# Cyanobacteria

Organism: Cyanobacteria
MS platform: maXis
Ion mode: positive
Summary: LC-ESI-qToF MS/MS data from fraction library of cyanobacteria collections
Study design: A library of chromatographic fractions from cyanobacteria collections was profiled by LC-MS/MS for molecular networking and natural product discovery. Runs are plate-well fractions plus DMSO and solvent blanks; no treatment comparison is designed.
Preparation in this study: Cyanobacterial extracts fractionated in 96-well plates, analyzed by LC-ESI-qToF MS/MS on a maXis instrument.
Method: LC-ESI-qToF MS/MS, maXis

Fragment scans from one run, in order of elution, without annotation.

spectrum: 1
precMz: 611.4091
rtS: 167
Peak,Ion m/z,Relative [%]
1,611.4002,100
2,609.3870,15
3,243.1364,9
4,226.1224,8
5,537.0367,8
6,275.1346,7
7,335.1268,7
8,287.1003,7
9,114.1282,7
10,288.9209,7
11,107.0300,7
12,238.8885,7
13,305.1370,7
14,469.5377,7
15,531.9752,7
16,209.1403,6
17,286.1535,6
18,301.1865,6
$$$$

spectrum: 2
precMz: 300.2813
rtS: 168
Peak,Ion m/z,Relative [%]
1,300.2776,100
2,140.1428,12
3,209.1499,6
4,264.2328,6
5,257.2440,4
6,162.9722,4
7,240.9882,4
8,263.7377,3
9,219.0910,3
10,221.0702,3
11,244.2190,3
12,298.3171,3
13,72.0061,2
14,234.0896,2
15,278.0675,2
16,283.1794,2
17,220.9539,2
18,222.0054,2
$$$$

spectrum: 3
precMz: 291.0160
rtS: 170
Peak,Ion m/z,Relative [%]
1,291.0129,100
2,277.9872,46
3,275.9892,45
4,160.1324,16
5,289.1382,16
6,169.0740,15
7,274.2287,12
8,233.1068,11
9,249.9933,11
10,160.0841,9
11,231.0723,9
12,110.0698,8
13,143.1255,8
14,211.0615,7
15,238.0217,7
16,146.0788,7
17,274.1648,7
18,123.0827,7
$$$$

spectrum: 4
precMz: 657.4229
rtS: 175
Peak,Ion m/z,Relative [%]
1,340.2585,100
2,453.3413,80
3,341.2619,21
4,454.3486,18
5,185.1671,15
6,210.1474,15
7,100.1108,14
8,326.2456,13
9,213.1602,13
10,342.2627,7
11,327.2451,7
12,309.2217,6
13,455.3496,6
14,568.6823,6
15,654.1726,6
16,269.0317,6
17,454.2973,6
18,605.0903,6
$$$$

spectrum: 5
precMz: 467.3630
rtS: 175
Peak,Ion m/z,Relative [%]
1,412.2845,100
2,430.2943,65
3,413.2828,40
4,337.2507,34
5,431.2962,24
6,209.1344,18
7,319.2445,15
8,320.2442,14
9,338.2515,13
10,449.3095,12
11,227.1777,12
12,432.3011,12
13,156.9196,11
14,414.2023,11
15,153.0716,11
16,119.0882,10
17,183.1132,10
18,420.7898,10
$$$$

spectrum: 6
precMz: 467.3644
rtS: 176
Peak,Ion m/z,Relative [%]
1,412.2842,100
2,430.2941,62
3,431.2983,36
4,337.2498,27
5,227.1419,27
6,159.1150,18
7,199.1475,17
8,413.2905,14
9,135.1167,14
10,448.2955,14
11,253.1929,12
12,147.1150,12
13,163.1100,12
14,243.1709,12
15,449.3071,11
16,161.1316,11
17,217.1643,11
18,263.1786,10
$$$$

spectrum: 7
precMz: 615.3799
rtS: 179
Peak,Ion m/z,Relative [%]
1,615.3722,100
2,474.2590,55
3,414.1967,20
4,114.1268,18
5,475.2581,18
6,329.1714,16
7,613.3417,11
8,341.2610,9
9,474.3152,7
10,572.3189,7
11,419.2076,7
12,289.1780,7
13,185.1631,7
14,299.1211,7
15,332.2111,7
16,597.8030,6
17,279.1935,6
18,290.9067,6
$$$$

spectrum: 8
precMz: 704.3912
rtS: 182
Peak,Ion m/z,Relative [%]
1,486.2987,100
2,704.3832,51
3,345.2158,48
4,100.1111,38
5,487.2970,34
6,346.2227,21
7,373.2231,18
8,355.2744,13
9,338.2422,11
10,276.1607,10
11,401.2102,9
12,370.2699,8
13,232.1284,8
14,229.0530,8
15,492.1434,8
16,332.9737,7
17,614.3892,7
18,278.1240,7
$$$$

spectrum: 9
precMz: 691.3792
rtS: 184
Peak,Ion m/z,Relative [%]
1,472.2781,100
2,355.2787,48
3,468.3588,43
4,100.1138,36
5,354.2761,29
6,467.3577,29
7,331.2012,26
8,356.2775,25
9,473.2831,25
10,359.1988,20
11,262.1533,18
12,332.2031,16
13,469.3578,15
14,345.2173,15
15,227.1715,12
16,177.8938,11
17,86.0971,9
18,218.1168,9
$$$$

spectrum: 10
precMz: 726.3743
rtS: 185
Peak,Ion m/z,Relative [%]
1,599.2629,100
2,600.2648,52
3,451.2083,16
4,233.1309,13
5,504.9716,12
6,359.1932,12
7,413.0804,12
8,602.2610,11
9,215.1122,11
10,189.0996,11
11,265.9131,11
12,445.8437,11
13,158.1008,10
14,292.0208,10
15,345.1320,10
16,602.3900,10
17,337.1953,10
18,450.2123,10
$$$$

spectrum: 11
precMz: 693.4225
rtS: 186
Peak,Ion m/z,Relative [%]
1,472.2797,100
2,473.2849,76
3,332.2021,53
4,690.3725,50
5,331.1995,46
6,691.3710,30
7,177.0554,27
8,263.1510,26
9,359.1912,23
10,262.1457,19
11,474.2818,18
12,258.1363,17
13,468.0848,16
14,250.1284,15
15,345.2188,15
16,188.0475,15
17,467.3066,14
18,100.1139,14
$$$$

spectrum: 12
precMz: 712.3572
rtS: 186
Peak,Ion m/z,Relative [%]
1,712.3500,100
2,599.2657,24
3,581.2584,17
4,585.2498,12
5,600.2761,12
6,409.2064,11
7,586.2607,11
8,587.2652,10
9,600.2427,9
10,184.0866,9
11,710.3754,9
12,257.1383,8
13,406.9629,8
14,451.2646,8
15,167.1121,8
16,325.1674,8
17,708.4229,8
18,709.4207,8
$$$$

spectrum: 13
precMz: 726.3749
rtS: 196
Peak,Ion m/z,Relative [%]
1,726.3661,100
2,599.2651,75
3,600.2655,36
4,601.2667,8
5,451.2116,8
6,408.1790,7
7,100.1098,6
8,449.1974,6
9,323.1166,5
10,325.1207,5
11,452.2184,5
12,581.2467,4
13,409.1721,4
14,233.1245,4
15,583.2526,4
16,207.1387,3
17,584.2676,3
18,455.2347,3
$$$$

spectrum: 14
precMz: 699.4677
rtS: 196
Peak,Ion m/z,Relative [%]
1,486.2965,100
2,368.2895,99
3,481.3712,50
4,100.1121,35
5,354.2731,29
6,369.2964,28
7,345.2180,27
8,210.1433,22
9,241.1875,19
10,482.3727,15
11,381.1984,14
12,437.3869,10
13,373.2315,10
14,242.1941,9
15,336.1947,9
16,334.8531,9
17,358.1492,9
18,476.2194,9
$$$$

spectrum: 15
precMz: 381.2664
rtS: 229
Peak,Ion m/z,Relative [%]
1,171.0619,100
2,289.0047,28
3,261.0829,28
4,243.9469,27
5,363.2365,27
6,379.2068,27
7,209.1167,26
8,277.0785,26
9,315.0956,26
10,180.1676,25
11,314.2706,25
12,296.1502,23
13,301.1685,23
14,308.2033,22
15,349.0025,22
16,226.9456,22
17,262.8321,22
18,334.9365,22
$$$$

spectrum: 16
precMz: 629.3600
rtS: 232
Peak,Ion m/z,Relative [%]
1,629.3511,100
2,370.1726,19
3,456.2528,12
4,288.9645,10
5,207.1301,8
6,584.1728,8
7,161.0903,8
8,439.2245,7
9,445.8690,7
10,626.1800,7
11,214.2568,7
12,247.1032,7
13,110.1031,7
14,477.2580,7
15,357.1480,7
16,386.1705,7
17,457.2369,7
18,464.7365,6
$$$$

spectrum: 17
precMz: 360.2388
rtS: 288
Peak,Ion m/z,Relative [%]
1,360.2357,100
2,152.0531,9
3,166.0740,8
4,105.0727,7
5,125.0468,7
6,179.0904,6
7,272.9864,6
8,104.8728,6
9,292.9197,6
10,131.0802,6
11,99.0276,6
12,147.1175,6
13,214.9189,6
14,292.9879,6
15,357.1861,6
16,263.1619,5
17,341.2978,5
18,152.0784,5
$$$$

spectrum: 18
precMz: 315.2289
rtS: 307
Peak,Ion m/z,Relative [%]
1,315.2257,100
2,313.2301,21
3,239.1344,8
4,207.0356,8
5,189.9930,8
6,257.9221,8
7,133.1022,7
8,274.1053,7
9,202.1705,7
10,237.1626,7
11,285.1642,7
12,227.1589,7
13,313.1560,5
$$$$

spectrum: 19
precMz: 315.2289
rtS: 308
Peak,Ion m/z,Relative [%]
1,313.2329,100
2,313.2101,93
3,313.1712,89
4,296.2911,62
5,230.8815,61
6,147.1052,56
7,248.8960,54
8,150.9342,49
9,248.1430,49
10,272.0431,49
11,231.0721,48
12,275.0418,48
13,189.0887,47
14,127.0712,44
15,273.2195,44
16,187.0553,40
$$$$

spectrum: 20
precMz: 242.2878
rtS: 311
Peak,Ion m/z,Relative [%]
1,162.9724,100
2,172.1016,53
3,185.0817,53
4,190.0232,47
5,166.1257,46
6,112.9532,44
7,132.9484,43
8,141.9777,40
9,189.8943,40
10,203.1338,40
11,198.9376,39
12,143.9959,38
13,203.9942,38
14,103.0424,36
15,141.0733,35
16,148.0703,35
17,180.1225,35
18,164.9631,34
$$$$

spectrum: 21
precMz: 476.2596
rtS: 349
Peak,Ion m/z,Relative [%]
1,476.2526,100
2,473.3441,5
3,313.2709,4
4,456.2053,4
5,441.2246,4
6,250.1063,3
7,216.9570,3
8,432.2903,3
9,304.0320,3
10,314.1686,3
11,105.9332,3
12,280.1217,3
13,373.9008,3
14,403.1175,3
15,427.1867,3
16,178.0794,3
17,474.3484,3
18,149.0257,3
$$$$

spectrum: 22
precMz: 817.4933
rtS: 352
Peak,Ion m/z,Relative [%]
1,746.4481,100
2,747.4597,96
3,226.9559,73
4,643.3742,60
5,650.8064,59
6,453.2963,57
7,217.1184,56
8,497.3085,56
9,345.9349,53
10,325.0634,52
11,693.2794,52
12,478.4850,48
13,771.0543,48
14,430.9137,47
15,699.8032,47
16,703.6942,47
17,287.9876,46
18,409.1098,45
$$$$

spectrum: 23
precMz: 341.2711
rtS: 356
Peak,Ion m/z,Relative [%]
1,129.0529,100
2,339.2460,98
3,172.9377,59
4,300.9181,50
5,129.9906,48
6,234.0186,48
7,304.0626,46
8,259.1472,44
9,172.0542,40
10,272.9559,39
11,147.9897,36
12,339.1590,34
$$$$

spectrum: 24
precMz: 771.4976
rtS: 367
Peak,Ion m/z,Relative [%]
1,767.5424,100
2,206.0543,98
3,134.0889,96
4,499.1025,93
5,371.1631,91
6,689.9913,87
7,226.9500,82
8,281.1383,82
9,321.2455,82
10,269.9590,80
11,507.8734,80
12,381.2327,79
13,496.8730,79
14,633.1360,79
15,297.9340,77
16,585.6932,77
17,769.5452,75
18,769.6501,75
$$$$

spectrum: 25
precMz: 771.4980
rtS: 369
Peak,Ion m/z,Relative [%]
1,771.4873,100
2,767.5281,8
3,226.9567,7
4,324.1669,6
5,768.5410,6
6,158.9679,6
7,502.8541,6
8,604.9869,6
9,191.1442,5
10,451.0702,5
11,293.1955,5
12,655.7866,5
13,692.3364,5
14,685.3681,5
15,152.1151,4
16,184.0731,4
17,330.9061,4
18,591.8126,4
$$$$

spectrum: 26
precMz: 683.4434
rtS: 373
Peak,Ion m/z,Relative [%]
1,681.3050,100
2,679.4859,97
3,204.9928,78
4,294.0032,78
5,199.0861,75
6,167.1144,72
7,324.8296,72
8,354.2739,69
9,109.0986,68
10,458.9914,68
11,637.2440,66
12,647.5092,66
13,427.3301,65
14,576.7348,65
15,171.0663,63
16,463.8051,63
17,652.8987,63
18,680.4813,63
$$$$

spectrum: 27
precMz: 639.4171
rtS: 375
Peak,Ion m/z,Relative [%]
1,639.4084,100
2,438.2954,4
3,553.3026,3
4,294.9390,3
5,618.4289,3
6,439.2927,2
7,577.9352,2
8,121.0375,2
9,636.5227,2
10,101.1138,2
11,325.2128,2
12,111.0405,2
13,228.0803,2
14,588.4465,2
15,284.9924,2
16,303.1889,2
17,393.1376,2
18,474.9991,2
$$$$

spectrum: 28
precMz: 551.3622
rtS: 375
Peak,Ion m/z,Relative [%]
1,549.3246,100
2,298.8381,59
3,274.0620,58
4,499.2669,56
5,426.2036,55
6,226.9554,52
7,549.8358,48
8,170.0838,47
9,311.9673,45
10,290.0342,44
11,425.1976,42
12,171.0611,41
13,218.0810,41
14,243.1362,41
15,383.1547,41
16,443.1577,41
17,174.9301,40
18,292.8679,40
$$$$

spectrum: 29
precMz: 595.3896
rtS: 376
Peak,Ion m/z,Relative [%]
1,595.3808,100
2,592.4230,7
3,509.2613,3
4,483.9067,3
5,228.1344,3
6,143.0871,2
7,269.9361,2
8,516.8020,2
9,496.4117,2
10,511.0809,2
11,557.8781,2
12,274.2268,2
13,333.2195,2
14,158.9602,2
15,171.0611,2
16,214.1109,2
17,375.1946,2
18,456.8195,2
$$$$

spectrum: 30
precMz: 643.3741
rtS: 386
Peak,Ion m/z,Relative [%]
1,643.3652,100
2,640.4083,16
3,497.3067,14
4,639.4123,11
5,641.4175,9
6,498.3156,7
7,387.1235,6
8,388.1301,6
9,445.8894,5
10,481.3488,5
11,306.1870,5
12,142.0557,5
13,313.2699,4
14,241.0800,4
15,109.1083,4
16,336.9318,4
17,570.6949,4
18,575.3495,4
$$$$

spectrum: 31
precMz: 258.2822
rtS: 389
Peak,Ion m/z,Relative [%]
1,258.2800,100
2,256.2608,12
3,256.3007,12
4,163.0160,8
5,113.1373,7
6,123.1136,7
7,171.0589,7
8,187.1698,7
9,115.0506,7
10,195.1411,7
11,219.2086,7
12,145.1086,6
13,198.9433,6
14,246.8657,6
15,134.1076,6
16,113.9644,6
17,144.0604,6
18,237.1075,6
$$$$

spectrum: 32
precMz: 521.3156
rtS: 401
Peak,Ion m/z,Relative [%]
1,521.3082,100
2,183.0816,13
3,163.1503,10
4,480.8206,10
5,271.1440,9
6,257.1073,9
7,415.2509,8
8,518.3739,8
9,129.0846,8
10,467.2276,8
11,472.2876,8
12,453.1599,7
13,170.0967,7
14,267.9418,7
15,349.2516,7
16,283.2245,7
17,340.7971,7
18,517.3450,7
$$$$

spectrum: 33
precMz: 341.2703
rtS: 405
Peak,Ion m/z,Relative [%]
1,341.2654,100
2,327.2021,7
3,339.2495,6
4,113.0590,5
5,264.9503,4
6,335.9687,4
7,337.1883,4
8,207.0987,4
9,323.3076,4
10,287.1372,4
11,315.9175,4
12,215.0559,4
13,267.0959,4
14,315.8715,4
15,229.1973,4
16,285.3190,4
17,339.3333,4
18,299.1673,3
$$$$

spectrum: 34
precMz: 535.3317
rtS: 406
Peak,Ion m/z,Relative [%]
1,535.3240,100
2,285.1326,4
3,169.0434,4
4,213.0747,3
5,464.2345,3
6,533.4031,3
7,423.1939,3
8,313.2732,3
9,216.0580,2
10,400.9148,2
11,519.4030,2
12,271.1462,2
13,533.3676,2
14,424.1932,2
15,514.4706,2
16,533.4445,2
17,198.1579,2
18,215.1346,2
$$$$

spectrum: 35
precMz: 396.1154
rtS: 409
Peak,Ion m/z,Relative [%]
1,218.1030,100
2,172.1144,28
3,219.1096,17
4,393.2087,15
5,394.2016,10
6,231.0858,8
7,384.7697,8
8,206.8723,7
9,310.0652,7
10,263.1971,7
11,222.9893,7
12,116.0523,6
13,173.1160,6
14,174.1178,6
15,201.1275,6
16,218.1431,6
17,220.1022,6
18,170.1073,6
$$$$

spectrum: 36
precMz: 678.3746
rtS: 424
Peak,Ion m/z,Relative [%]
1,678.3690,100
2,465.3409,22
3,352.2581,20
4,483.2677,10
5,482.2722,9
6,313.2749,9
7,169.1713,8
8,321.1641,8
9,481.2588,8
10,562.2409,7
11,598.7570,7
12,619.3613,7
13,293.3491,7
14,225.1925,7
15,478.8642,7
16,215.1465,7
17,339.0439,7
18,587.7241,7
$$$$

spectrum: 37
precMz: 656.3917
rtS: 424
Peak,Ion m/z,Relative [%]
1,438.2964,100
2,325.2140,76
3,100.1147,30
4,326.2140,17
5,439.2998,16
6,171.1198,15
7,653.4320,10
8,653.3934,10
9,656.3851,9
10,327.2148,9
11,271.7283,8
12,187.0718,7
13,198.1189,7
14,587.2465,7
15,239.2392,7
16,241.0990,7
17,132.9898,7
18,313.2736,7
$$$$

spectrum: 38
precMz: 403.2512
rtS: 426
Peak,Ion m/z,Relative [%]
1,403.2456,100
2,400.3170,8
3,382.1392,7
4,204.8877,7
5,341.2386,6
6,330.2982,6
7,307.8649,6
8,315.1113,6
9,219.2085,6
10,324.8481,6
11,333.1328,5
12,401.2437,5
$$$$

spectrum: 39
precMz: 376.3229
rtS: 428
Peak,Ion m/z,Relative [%]
1,376.3193,100
2,340.1767,8
3,291.1133,8
4,304.9209,7
5,328.9356,7
6,362.3046,7
7,328.2213,6
8,259.2469,6
9,312.2488,6
10,337.1879,6
11,177.1113,6
12,195.1221,6
13,306.2151,6
14,230.1109,5
15,353.8643,5
16,268.1701,5
17,374.1816,5
18,374.2779,5
$$$$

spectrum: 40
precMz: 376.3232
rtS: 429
Peak,Ion m/z,Relative [%]
1,376.3178,100
2,337.6558,7
3,196.1290,6
4,195.1268,6
5,201.1302,6
6,306.1489,6
7,211.1363,5
8,226.9547,5
9,374.1546,5
10,266.2505,5
11,298.9518,5
12,220.9414,5
13,271.1638,5
14,243.1147,5
15,101.9461,4
16,311.6968,4
17,250.9283,4
18,283.2280,4
$$$$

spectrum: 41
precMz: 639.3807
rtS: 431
Peak,Ion m/z,Relative [%]
1,639.3732,100
2,497.3061,9
3,239.2390,8
4,424.8864,5
5,201.0768,5
6,553.3004,5
7,569.7739,5
8,604.0718,5
9,361.1916,4
10,424.1442,4
11,313.2719,4
12,444.3575,4
13,546.8168,4
14,200.1043,4
15,399.1634,4
16,563.3595,4
17,226.9459,4
18,335.2249,4
$$$$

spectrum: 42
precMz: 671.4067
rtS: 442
Peak,Ion m/z,Relative [%]
1,668.4037,100
2,569.3254,82
3,497.3082,69
4,570.3295,56
5,237.1116,54
6,163.0742,54
7,313.2733,53
8,175.1435,44
9,625.4056,44
10,271.0919,44
11,260.9321,42
12,137.0567,42
13,535.1051,42
14,392.3151,40
15,158.9980,38
16,270.9772,36
17,333.1871,35
18,498.3182,35
$$$$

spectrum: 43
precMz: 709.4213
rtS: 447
Peak,Ion m/z,Relative [%]
1,497.3079,100
2,498.3228,83
3,706.4716,71
4,313.2708,68
5,681.7879,62
6,199.1116,60
7,240.2467,57
8,441.3042,54
9,270.9740,53
10,581.0790,52
11,227.1708,51
12,346.1940,51
13,226.9459,48
14,303.0646,48
15,606.3141,48
16,337.1991,47
17,374.3282,47
18,513.3202,47
$$$$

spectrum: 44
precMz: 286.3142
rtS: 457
Peak,Ion m/z,Relative [%]
1,286.3107,100
2,284.2934,10
3,229.0736,5
4,152.9483,4
5,247.8985,4
6,236.1674,4
7,251.2029,4
8,164.1537,4
9,268.3024,4
10,96.0477,3
11,203.1394,3
12,160.0211,3
13,109.1009,3
14,209.0422,3
15,161.1282,3
16,218.9198,3
17,247.0469,3
18,284.1948,3
$$$$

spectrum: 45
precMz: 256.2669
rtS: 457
Peak,Ion m/z,Relative [%]
1,112.0918,100
2,116.1011,98
3,232.0473,96
4,172.0728,93
5,194.8936,91
6,153.1280,83
7,212.2427,83
8,105.0685,81
9,164.1588,80
10,123.0782,78
11,125.0979,78
12,163.1455,78
13,173.1763,76
14,100.0740,74
15,217.0627,74
16,207.1788,72
17,237.2193,72
18,239.1682,72
$$$$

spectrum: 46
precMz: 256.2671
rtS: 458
Peak,Ion m/z,Relative [%]
1,239.1477,100
2,181.0880,92
3,111.1204,90
4,133.1022,88
5,102.0950,85
6,113.0971,85
7,186.1337,85
8,97.9963,77
9,194.0499,75
10,130.1226,73
11,207.1729,72
12,131.1075,70
13,176.1064,68
14,196.9188,68
15,116.1054,67
16,220.9032,67
17,125.0974,65
18,166.9578,63
$$$$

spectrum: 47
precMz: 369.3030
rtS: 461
Peak,Ion m/z,Relative [%]
1,367.2405,100
2,162.9905,22
3,68.9469,22
4,306.8427,21
5,133.0839,19
6,167.0736,19
7,251.1337,18
8,324.3319,16
9,326.2092,16
10,301.1690,16
11,327.2308,16
12,170.8090,15
13,309.8658,15
14,301.9328,15
15,326.3026,15
16,325.2209,13
$$$$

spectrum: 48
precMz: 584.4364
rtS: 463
Peak,Ion m/z,Relative [%]
1,584.4283,100
2,234.1458,32
3,306.2039,18
4,582.4330,12
5,235.1508,11
6,456.7353,7
7,305.1716,7
8,331.1307,7
9,307.2067,7
10,257.0918,7
11,321.1711,6
12,292.8991,6
13,371.2197,6
14,471.0782,6
15,381.0313,6
16,513.0544,6
17,552.3412,6
18,582.8751,6
$$$$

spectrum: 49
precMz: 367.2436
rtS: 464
Peak,Ion m/z,Relative [%]
1,367.2383,100
2,289.2083,8
3,327.9280,7
4,347.1429,7
5,210.1401,6
6,286.3015,6
7,301.1725,6
8,287.3059,6
9,156.1401,6
10,307.1461,6
11,325.2102,5
12,336.8156,5
13,365.1204,5
$$$$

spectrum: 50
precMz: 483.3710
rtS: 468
Peak,Ion m/z,Relative [%]
1,483.3647,100
2,481.2607,22
3,465.3622,9
4,313.2731,6
5,173.0977,5
6,463.8056,5
7,299.1940,5
8,370.1387,5
9,481.7379,5
10,259.9427,5
11,290.2684,5
12,441.3499,4
13,446.2765,4
14,298.9141,4
15,329.1378,4
16,175.0987,4
17,203.1449,4
18,237.2145,4
$$$$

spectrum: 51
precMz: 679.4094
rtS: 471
Peak,Ion m/z,Relative [%]
1,679.4039,100
2,508.3542,12
3,134.0960,11
4,645.9667,11
5,216.9220,11
6,239.2360,10
7,535.3541,10
8,128.9515,10
9,256.9705,10
10,390.2511,10
11,549.0764,10
12,353.2696,10
13,259.0805,9
14,424.1771,9
15,122.1086,9
16,171.0848,9
17,307.0902,9
18,613.3493,9
$$$$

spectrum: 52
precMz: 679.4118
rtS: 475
Peak,Ion m/z,Relative [%]
1,679.4054,100
2,497.3097,26
3,313.2677,14
4,226.9499,11
5,517.3363,10
6,503.3893,10
7,498.5649,9
8,151.1126,9
9,340.1179,8
10,313.0265,8
11,390.2428,8
12,457.2835,8
13,209.1082,8
14,650.0596,8
15,499.3295,8
16,127.0621,8
17,374.3048,8
18,423.1539,8
$$$$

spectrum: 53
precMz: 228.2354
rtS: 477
Peak,Ion m/z,Relative [%]
1,228.2315,100
2,186.9545,21
3,158.9635,9
4,176.1274,6
5,148.1038,6
6,145.9512,5
7,192.9838,5
8,194.1163,5
9,143.9361,5
10,163.9395,5
11,90.9741,5
12,162.9726,5
13,110.1031,5
14,127.0734,5
15,129.9546,5
16,185.1142,5
17,203.1308,4
18,212.0687,4
$$$$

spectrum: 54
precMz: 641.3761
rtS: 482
Peak,Ion m/z,Relative [%]
1,641.3687,100
2,639.4074,21
3,429.9023,7
4,315.2988,7
5,158.0359,6
6,319.1058,6
7,199.0416,6
8,380.7751,6
9,553.2679,6
10,620.4415,6
11,232.1021,6
12,327.9406,6
13,283.2586,6
14,638.4247,6
15,187.0010,6
16,391.1718,6
17,349.8925,5
18,529.2380,5
$$$$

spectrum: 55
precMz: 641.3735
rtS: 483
Peak,Ion m/z,Relative [%]
1,641.3656,100
2,639.4077,13
3,158.9652,4
4,381.2210,3
5,472.9236,3
6,105.0785,3
7,579.8938,3
8,583.2872,3
9,459.2943,3
10,352.9025,3
11,362.9273,3
12,593.8566,3
13,272.1642,3
14,390.8246,3
15,594.8755,3
16,620.4594,3
17,149.0619,2
18,271.1505,2
$$$$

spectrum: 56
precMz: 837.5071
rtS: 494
Peak,Ion m/z,Relative [%]
1,837.4958,100
2,497.3058,24
3,803.5019,20
4,569.3258,18
5,733.4411,18
6,638.4046,17
7,302.0953,16
8,373.1057,15
9,158.9641,15
10,383.1708,14
11,226.9525,14
12,804.4778,13
13,301.0902,12
14,583.3582,12
15,384.1790,12
16,498.3140,12
17,241.1175,11
18,791.4544,11
$$$$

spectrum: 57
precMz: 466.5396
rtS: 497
Peak,Ion m/z,Relative [%]
1,466.5356,100
2,464.3097,17
3,257.2545,11
4,322.1705,11
5,365.2045,10
6,463.3053,10
7,133.0884,9
8,242.2763,9
9,199.0920,9
10,220.9328,9
11,418.2338,8
12,463.5274,8
13,379.1067,8
14,194.9353,8
15,419.8431,8
16,240.2406,8
17,451.3492,8
18,370.8553,7
$$$$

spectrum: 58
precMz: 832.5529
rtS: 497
Peak,Ion m/z,Relative [%]
1,679.4008,100
2,639.3663,77
3,313.2725,74
4,569.3289,63
5,497.3083,42
6,343.1395,39
7,832.5509,37
8,570.3266,36
9,733.4457,28
10,791.4563,25
11,145.1085,24
12,321.1693,23
13,383.1242,23
14,670.3824,21
15,425.3284,20
16,477.3457,20
17,503.9079,19
18,583.3425,19
$$$$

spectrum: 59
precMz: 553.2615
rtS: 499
Peak,Ion m/z,Relative [%]
1,553.2559,100
2,551.3566,21
3,232.1413,6
4,489.8446,5
5,337.2100,5
6,528.4686,5
7,520.3060,4
8,419.1835,4
9,276.9330,4
10,241.0154,4
11,505.7680,4
12,352.9066,4
13,415.0649,4
14,496.2614,4
15,227.9574,4
16,271.0690,4
17,288.9509,3
18,313.2732,3
$$$$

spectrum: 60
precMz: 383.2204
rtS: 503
Peak,Ion m/z,Relative [%]
1,383.2157,100
2,172.1155,93
3,116.0530,23
4,173.1240,15
5,278.6976,9
6,265.1734,8
7,296.1435,8
8,174.1153,8
9,269.9361,8
10,293.1951,8
11,314.2107,8
12,349.2703,8
13,157.1412,7
14,381.1511,7
15,332.2756,7
16,381.2522,7
17,325.1850,7
18,203.0399,6
$$$$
